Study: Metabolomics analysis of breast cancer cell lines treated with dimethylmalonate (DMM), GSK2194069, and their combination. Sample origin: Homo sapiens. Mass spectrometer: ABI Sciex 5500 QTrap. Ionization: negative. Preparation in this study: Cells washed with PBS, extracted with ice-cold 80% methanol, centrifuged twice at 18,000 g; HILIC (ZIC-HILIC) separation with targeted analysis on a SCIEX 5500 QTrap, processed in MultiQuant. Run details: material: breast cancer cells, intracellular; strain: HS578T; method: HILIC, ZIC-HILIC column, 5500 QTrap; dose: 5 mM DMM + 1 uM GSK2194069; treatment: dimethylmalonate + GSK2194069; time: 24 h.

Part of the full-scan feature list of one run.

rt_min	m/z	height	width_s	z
0.81	227.202	1.5e3	6	-
0.95	253.217	1.5e3	17	-
1.35	255.230	7.2e5	18	-
1.35	227.202	2.8e4	13	-
1.38	253.217	3.1e4	23	-
1.41	269.249	2.4e4	24	-
1.54	78.960	9.2e2	4	-
1.65	93.035	1.3e4	6	-
1.65	78.960	1.1e3	6	-
2.21	93.035	6.6e3	5	-
2.60	59.014	9.3e5	120	-
2.62	78.960	2.0e2	6	-
2.75	44.998	2.0e6	119	-
2.76	93.035	8.2e4	5	-
2.76	195.045	5.2e4	5	-
2.78	73.030	2.1e6	4	-
2.78	88.052	1.6e5	4	-
2.78	78.960	1.4e3	4	-
2.80	78.960	1.5e3	4	-
2.84	78.960	2.6e3	4	-
2.86	71.014	3.7e4	26	-
3.01	78.960	1.1e3	8	-
3.04	87.009	2.3e4	26	-
3.84	147.045	1.6e5	17	-
4.05	78.960	2.2e3	6	-
4.08	78.960	2.4e3	7	-
4.26	78.960	5.0e2	5	-
4.27	78.960	1.3e3	8	-
4.32	78.960	7.2e2	3	-
4.36	78.960	3.2e3	4	-
4.43	78.960	4.1e2	8	-
4.52	78.960	6.6e3	4	-
4.70	78.960	3.9e4	7	-
4.70	408.011	4.0e3	12	-
4.73	78.960	4.4e4	3	-
4.76	408.011	3.1e2	5	-
4.85	78.960	1.6e4	3	-
4.86	120.012	4.2e4	18	-
4.88	78.960	9.4e3	2	-
4.90	78.960	1.0e4	3	-
